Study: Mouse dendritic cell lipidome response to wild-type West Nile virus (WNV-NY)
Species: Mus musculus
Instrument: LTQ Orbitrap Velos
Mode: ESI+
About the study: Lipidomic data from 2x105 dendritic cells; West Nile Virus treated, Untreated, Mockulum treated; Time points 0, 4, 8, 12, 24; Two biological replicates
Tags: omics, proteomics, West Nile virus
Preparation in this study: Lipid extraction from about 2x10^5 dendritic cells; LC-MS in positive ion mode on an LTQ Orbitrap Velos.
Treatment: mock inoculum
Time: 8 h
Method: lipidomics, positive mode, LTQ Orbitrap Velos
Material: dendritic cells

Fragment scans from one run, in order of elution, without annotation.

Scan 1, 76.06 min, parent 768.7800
523.5980;100, 509.5726;77, 495.3008;72, 751.7455;63, 627.6062;58, 750.7123;48, 481.4532;40, 537.5945;36, 551.5065;28, 480.4961;26, 709.2284;24, 327.3502;21, 452.5533;20, 298.2722;20, 536.7875;19, 325.3290;18, 467.4856;17, 453.5332;17, 508.7245;17, 507.9467;12, 382.4391;12, 269.0234;10

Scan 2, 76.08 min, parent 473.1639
237.0972;100, 455.4616;18, 195.0441;8, 417.2642;8, 413.3797;5, 279.1866;4

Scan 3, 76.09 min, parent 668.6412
311.2957;100, 95.0859;71, 434.0190;70, 556.8666;69, 217.1020;69, 242.9405;65, 635.7885;63, 361.3132;58, 465.9175;57, 200.0653;57, 123.1264;53, 251.7207;51

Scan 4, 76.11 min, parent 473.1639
237.0517;100, 455.4543;34, 417.2657;13, 195.1689;13, 413.2472;6, 401.2375;5

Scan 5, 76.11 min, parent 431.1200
98.9853;100, 208.9554;30, 210.9525;14, 361.0284;9, 316.9289;9, 320.9248;6

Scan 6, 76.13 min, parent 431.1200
320.9786;100, 318.9500;55, 413.3727;41, 237.1501;27, 375.3562;17, 343.0955;14, 357.4096;6, 209.0066;6, 412.4410;6, 414.3935;6, 320.0703;5, 388.1954;5, 307.2935;5, 289.0102;5, 371.2147;4

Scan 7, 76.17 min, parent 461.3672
289.1305;100, 141.0818;87, 303.1368;71, 99.1374;50, 155.1084;49, 307.2538;45, 321.2169;33, 443.4932;12, 149.1210;11, 113.1547;8, 444.5105;6, 167.1193;5, 405.2482;4

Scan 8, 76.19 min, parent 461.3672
289.1793;100, 303.1143;91, 141.1736;81, 155.1716;70, 99.1231;45, 307.2427;44, 321.2652;39, 443.4772;28, 149.0072;17, 113.1241;7, 444.4471;5, 195.1763;4, 425.5001;4, 167.2150;4

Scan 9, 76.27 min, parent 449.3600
291.1914;100, 290.1627;79, 141.1209;69, 142.1632;65, 431.4954;47, 309.2805;37, 308.2911;31, 85.1062;28, 99.1009;28, 289.1553;22, 389.2050;13, 432.3727;8, 307.2097;8, 149.0739;7, 150.1293;5, 433.1806;4

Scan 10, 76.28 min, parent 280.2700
280.2665;100, 263.2397;53, 245.2290;34, 109.1023;6, 95.0866;6, 123.1181;5, 165.1655;4, 128.1083;4, 114.0926;4, 179.1812;4, 149.1340;4, 142.1240;4, 151.1497;4, 184.1713;4, 135.1182;4, 163.1499;3, 137.1339;3, 170.1555;3, 156.1400;3, 161.1341;3, 175.1499;3, 121.1025;3

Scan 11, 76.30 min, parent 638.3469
582.2518;100, 526.1888;28, 581.2483;14, 525.1848;11, 393.0911;9, 394.0939;8, 337.0272;5

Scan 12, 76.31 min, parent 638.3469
582.2870;100, 581.2526;18, 621.4648;16, 620.6381;6, 619.6870;4

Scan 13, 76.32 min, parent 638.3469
582.2949;100, 581.2450;18, 621.5112;14, 620.7368;11

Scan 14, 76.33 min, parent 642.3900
450.1269;100, 98.9646;98, 131.9022;93, 95.0865;93, 455.1353;93, 501.5132;85, 162.1572;85, 393.4259;83, 273.2559;83, 526.6163;81, 326.1111;80

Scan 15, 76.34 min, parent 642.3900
625.5981;100, 624.6552;84, 623.9500;63, 195.1041;49, 607.5751;21, 605.8439;19, 369.3226;17, 584.5035;15, 163.1155;12, 583.5338;11, 475.4067;10, 537.6725;10, 629.3524;9, 515.9050;9, 495.6656;8, 561.6725;8, 235.2463;8, 151.1624;8, 478.5862;7, 468.3895;7, 399.4622;7, 335.2899;7

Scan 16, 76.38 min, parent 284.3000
267.2586;100, 266.2691;47, 249.2336;46, 248.2624;20, 158.1499;14, 247.2920;7, 164.1557;5, 224.2121;4, 177.2240;4, 200.2541;4

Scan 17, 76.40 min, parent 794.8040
451.4828;100, 423.4465;93, 479.5195;89, 409.4232;75, 381.3864;72, 353.3328;68, 507.5234;51, 437.4897;45, 395.4227;40, 523.6029;23, 325.2911;21, 367.4337;21, 535.6888;19, 521.4933;18, 339.3633;12, 549.6069;11, 776.8651;11, 777.8048;10, 297.3043;6, 495.5238;4, 563.5535;4

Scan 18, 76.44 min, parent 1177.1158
875.9281;100, 903.9248;41, 889.9312;37, 1159.3442;9, 918.0190;6, 862.0184;4

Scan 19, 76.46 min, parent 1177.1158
875.8699;100, 903.8850;52, 889.9808;46, 917.9733;9, 1159.2982;8, 861.9033;6

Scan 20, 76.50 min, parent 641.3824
195.0363;100, 141.8700;43, 114.1028;37, 417.7542;37, 232.1105;35, 158.0986;35, 565.0471;34, 200.8241;33

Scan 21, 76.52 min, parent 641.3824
195.1118;100, 623.6067;56, 624.5429;39, 622.8900;30, 585.4222;21, 283.2773;11, 580.9694;9, 583.7469;9, 578.5629;8, 515.7028;8, 556.7261;8, 401.6565;8, 377.4218;7, 333.2960;7, 523.4552;7, 599.7798;7, 397.1802;7, 438.3612;6, 450.1821;6, 385.1200;6, 605.7686;6, 251.0013;6

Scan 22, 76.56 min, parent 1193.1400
891.9298;100, 890.9326;56, 919.9570;34, 918.9486;19, 889.9937;15

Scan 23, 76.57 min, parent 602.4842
520.4490;100, 583.0963;93, 110.1032;90, 266.2391;89, 242.0896;88, 320.7070;83, 97.0730;77, 110.8780;76

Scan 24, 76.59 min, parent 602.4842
584.5577;100, 585.5289;91, 567.4840;49, 462.3443;40, 156.1099;34, 142.0511;31, 566.6765;31, 525.5081;25, 476.5061;25, 505.7877;23, 193.0998;23, 583.5789;22, 586.7248;22, 475.8837;20, 472.3887;18, 568.5656;15, 232.0781;14, 165.1611;14, 197.9080;13, 558.8174;13, 414.4063;12, 406.4457;12

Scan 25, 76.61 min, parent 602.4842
584.5016;100, 585.6349;45, 476.0317;38, 156.0903;31, 567.4390;27, 476.7966;20, 142.1605;12, 543.9949;12, 566.4736;12, 555.5411;11, 461.4061;10, 446.3465;10, 546.6174;9, 542.4416;9, 292.1245;9, 525.3907;8, 570.6872;8, 594.3350;7, 479.8688;7, 447.4357;7, 346.2109;6, 462.5414;6

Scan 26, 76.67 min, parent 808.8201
423.4589;100, 451.4902;58, 395.4047;40, 479.5435;34, 367.3696;29, 507.5203;16, 535.5995;12, 339.3341;11, 437.5140;11, 409.4204;11, 493.5756;10, 537.5886;10, 381.4180;6, 521.6223;5

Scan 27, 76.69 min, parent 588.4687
128.1087;100, 142.1233;91, 156.1377;69, 476.3269;66, 493.0549;59, 123.1614;58, 113.0989;58, 127.8585;57, 112.9318;57, 582.4470;57, 294.1731;56, 407.3779;55, 244.1254;51, 118.9902;51

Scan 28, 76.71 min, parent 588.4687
570.4825;100, 142.0664;70, 571.5956;34, 553.5944;14, 420.3806;13, 283.3252;13, 175.1437;9, 528.3694;9, 546.4911;8, 504.6948;7, 462.4362;7, 463.2935;6, 339.3694;6, 400.3211;6, 554.6021;5, 501.4374;5, 156.0946;5, 510.9948;5, 529.9339;5, 542.3524;5, 535.4604;5, 450.6874;5

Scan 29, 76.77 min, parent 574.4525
556.5552;100, 128.1226;73, 447.3935;61, 557.4308;55, 540.5946;17, 565.7137;15, 514.4053;13, 443.2755;12, 142.0623;10, 441.4594;10, 249.2909;10, 448.7741;9, 547.1630;9, 187.0732;8, 238.1223;8, 304.2603;8, 337.3363;8, 155.1402;8, 532.4356;8, 492.7851;7, 419.3537;7, 434.1479;7

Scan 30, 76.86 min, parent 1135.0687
861.8444;100, 833.8289;99, 889.9565;38, 749.8373;7, 693.7390;5, 862.5120;4

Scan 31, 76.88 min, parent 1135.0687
861.9098;100, 833.8669;94, 890.0007;28, 749.7917;5, 834.5745;5, 721.6781;4, 918.0762;4

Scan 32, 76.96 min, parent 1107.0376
833.8083;100, 805.8413;51, 861.8401;42, 890.0341;6

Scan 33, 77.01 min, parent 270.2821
158.1231;100, 252.2194;57, 253.2163;24, 234.2216;22, 210.2276;20, 195.0963;7, 228.2031;6, 242.0190;5, 199.1766;4

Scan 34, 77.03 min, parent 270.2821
252.1494;100, 253.3062;29, 210.1257;27, 228.1028;16, 212.2447;11, 235.1835;7, 240.9222;6, 124.1345;6, 194.1743;5, 137.1537;5, 223.1926;5, 96.1249;5, 197.0999;4

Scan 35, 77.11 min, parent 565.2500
509.2535;100, 309.3235;75, 281.3154;62, 547.7283;19, 299.2783;18, 310.3598;14, 547.0692;11, 271.2336;10, 335.2573;9, 453.2478;8, 279.0839;7, 505.4777;7, 371.1046;6, 548.4385;5, 241.2656;4

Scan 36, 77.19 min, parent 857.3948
840.0341;100, 839.0323;75, 195.1077;20, 821.9471;14, 811.8064;12, 822.7073;11, 591.6603;11, 689.7650;11, 535.7905;11, 619.8237;11, 785.9152;11, 814.3546;9, 441.4832;9, 830.0067;9, 766.0415;9, 840.9075;9, 723.8403;8, 475.6920;8, 367.2184;8, 576.2009;8, 730.0364;8, 688.8188;8

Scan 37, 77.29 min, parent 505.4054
488.3803;100, 487.4893;54, 253.1955;7, 235.1347;6, 446.4138;6, 497.3452;5, 449.3976;5, 351.2307;5, 478.4081;4, 283.0616;4, 407.3388;4, 498.2672;4, 237.2117;4, 496.3664;4

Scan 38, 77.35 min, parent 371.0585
329.0219;100, 355.0789;42, 195.0056;22, 353.0276;22, 259.1746;14, 295.0192;10, 310.9784;8, 129.0271;5

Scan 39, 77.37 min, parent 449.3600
290.1546;100, 141.1238;84, 291.2188;83, 142.1276;63, 309.2105;45, 431.4608;39, 289.1237;35, 308.2762;31, 99.0969;27, 143.1681;15, 432.4046;13, 389.3169;9, 393.2084;9, 433.2859;6, 307.2992;6

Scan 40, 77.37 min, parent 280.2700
280.2665;100, 263.2396;59, 245.2290;34, 109.1024;6, 95.0866;5, 165.1655;5, 123.1181;5, 128.1084;5, 149.1341;4, 179.1814;4, 151.1497;4, 114.0926;4, 156.1399;4, 142.1241;4, 135.1182;4, 163.1498;4, 170.1556;4, 184.1714;3, 137.1339;3, 97.1023;3, 175.1500;3, 147.1183;3

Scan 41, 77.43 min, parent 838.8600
551.6811;100, 565.6362;86, 791.7084;83, 537.6613;78, 453.4719;65, 761.6349;50, 509.5866;48, 481.5746;42, 821.9211;36, 479.5397;36, 579.7659;36, 396.4478;33, 368.3853;31, 451.5206;21, 564.8302;20, 820.8219;18, 593.6324;16, 522.5226;14, 466.6806;12, 535.6018;12, 494.6684;12, 354.4320;11

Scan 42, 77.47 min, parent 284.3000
267.3343;100, 249.2321;44, 266.2555;40, 248.2556;20, 158.1200;13, 171.1783;4, 111.1476;4

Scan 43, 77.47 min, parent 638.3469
582.2514;100, 526.1888;30, 581.2477;13, 525.1852;9, 393.0902;9, 394.0933;7

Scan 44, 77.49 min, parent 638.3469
582.3066;100, 581.3650;18, 621.4138;13, 620.4969;7

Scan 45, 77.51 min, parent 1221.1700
919.9326;100, 918.9692;63, 918.0325;13, 948.0052;5, 969.8459;4

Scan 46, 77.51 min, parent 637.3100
581.2489;100, 637.3112;38, 525.1853;17, 393.0904;6

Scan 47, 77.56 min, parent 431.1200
98.9853;100, 208.9551;33, 210.9521;18, 316.9290;12, 361.0301;7, 320.9218;6

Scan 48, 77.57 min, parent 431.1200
320.9229;100, 318.9423;42, 237.1214;41, 413.2421;31, 375.2183;22, 209.0212;18, 343.0480;14, 414.2300;8, 361.3140;6, 211.1375;5, 322.2603;4, 395.3756;4

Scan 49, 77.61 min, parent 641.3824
195.0349;100, 623.7089;63, 624.4614;40, 622.8870;31, 585.4724;15, 607.5746;12, 633.3643;11, 267.3353;10, 583.6610;9, 606.5502;9, 527.5700;9, 473.5625;8, 495.9344;7, 631.2656;6, 486.7730;6, 311.2128;6, 581.5356;6, 459.4880;5, 451.5251;5, 582.5209;5, 559.7679;5, 183.1522;4

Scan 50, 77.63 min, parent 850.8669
479.5809;100, 507.6143;84, 465.4763;69, 451.4662;64, 409.4116;62, 423.4200;59, 437.5161;54, 381.3831;45, 535.6005;38, 493.5475;36, 353.3329;22, 521.5874;19, 395.3779;19, 577.5466;16, 563.6566;12, 367.3145;10, 549.6884;9, 850.8716;8, 551.6089;8, 579.6445;6, 833.8756;5, 832.8721;5

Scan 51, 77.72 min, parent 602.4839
584.6171;100, 585.5121;54, 156.1283;29, 524.2645;22, 567.6611;22, 544.4827;15, 476.2963;14, 442.7826;14, 413.3457;13, 566.5723;13, 555.2954;11, 461.8821;11, 414.3114;10, 525.2847;9, 415.3586;9, 514.8054;9, 568.7595;8, 560.4489;8, 547.6116;8, 593.5889;8, 565.2241;8, 549.7906;8

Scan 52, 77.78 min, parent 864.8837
479.5271;100, 451.4301;72, 423.4940;67, 507.5862;39, 395.4489;27, 847.8682;25, 535.6714;22, 591.6786;16, 577.5754;12, 565.8932;11, 846.5994;9, 493.5364;8, 465.4496;7, 521.8056;7, 549.8971;5, 829.9414;5, 563.6158;4

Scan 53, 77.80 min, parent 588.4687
570.4727;100, 571.4598;50, 528.5209;23, 553.3701;22, 544.9896;18, 526.3380;12, 370.4255;11, 499.9727;11, 534.5066;11, 516.6797;10, 278.1914;10, 328.2034;10, 447.5045;9, 461.3928;9, 299.7266;9, 552.6514;8, 417.5058;8, 286.0950;8, 156.1016;7, 260.2540;7, 442.7944;7, 401.8029;6

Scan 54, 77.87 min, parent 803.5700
219.2470;100, 220.2720;80, 709.3031;57, 785.8134;56, 784.6787;34, 786.7268;33, 768.1686;30, 710.3268;25, 760.6305;21, 730.5719;20, 774.0344;17, 743.9073;16, 221.1638;16, 561.2760;14, 617.8614;14, 729.8120;13, 505.3388;10, 525.7621;10, 365.6530;10, 635.0810;9, 697.2423;9, 567.2761;9

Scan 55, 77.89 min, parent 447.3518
289.0774;100, 141.0967;63, 307.1815;36, 85.1011;21, 99.0678;19, 149.0409;7

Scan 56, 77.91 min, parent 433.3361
275.1686;100, 289.1719;90, 141.0575;83, 127.0574;81, 322.9130;41, 321.0226;37, 307.1734;27, 293.1101;27, 149.0535;25, 99.0510;25, 415.4331;22, 433.3299;17, 416.3452;12, 376.9572;9, 288.2632;8, 373.2970;6, 210.9604;6

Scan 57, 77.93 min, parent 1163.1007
861.8109;100, 889.9011;72, 917.9335;12

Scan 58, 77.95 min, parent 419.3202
275.2328;100, 127.1452;63, 401.4661;60, 149.0704;25, 293.2602;21, 289.2197;21, 261.1954;17, 141.1368;10, 363.2547;9, 402.3709;9, 375.2933;8, 359.2699;7, 167.1140;6, 257.1897;5, 373.3955;4

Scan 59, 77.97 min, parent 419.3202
275.1445;100, 401.3389;58, 127.1264;51, 402.3461;32, 149.0324;26, 293.2117;23, 141.0874;16, 261.2383;13, 279.1291;11, 167.0765;11, 363.3412;8, 99.1216;8, 151.0140;7, 383.2052;7, 384.3346;6, 195.0883;6, 377.4658;6, 345.2487;5, 403.1024;5, 375.4030;4

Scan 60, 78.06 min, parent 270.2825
252.1875;100, 253.1758;49, 210.1891;25, 212.1785;17, 225.0175;11, 238.2904;9, 136.1259;8, 214.2176;6, 235.2502;5, 153.1299;4

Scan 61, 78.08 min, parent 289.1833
172.9732;100, 174.9161;91, 229.0367;21, 116.9100;18, 144.9422;10, 190.9842;10, 106.0873;8, 224.9682;7, 125.0012;7, 162.9747;7, 160.9773;6, 232.9952;5, 98.9851;5, 121.0293;5, 132.9052;5, 173.9749;5, 192.9274;4

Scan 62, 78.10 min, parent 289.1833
271.2597;100, 229.1104;78, 230.0647;35, 163.0518;18, 261.3187;16, 233.2059;16, 191.2079;14, 272.2005;14, 175.1408;13, 219.1431;12, 226.9959;10, 161.0723;9, 179.2267;9, 213.2518;9, 107.1479;9, 215.1306;9, 248.1136;9, 147.1339;8, 231.2112;8, 153.0596;8, 262.1994;7, 201.1991;6

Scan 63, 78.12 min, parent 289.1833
229.1707;100, 271.2921;98, 230.1067;28, 272.1180;14, 245.2230;12, 253.3111;12, 218.2672;10, 114.1186;8, 219.1529;8, 227.1026;7, 233.2533;7, 247.2690;6, 185.2159;6, 224.9839;6, 241.2079;6, 171.1230;5, 135.1587;5
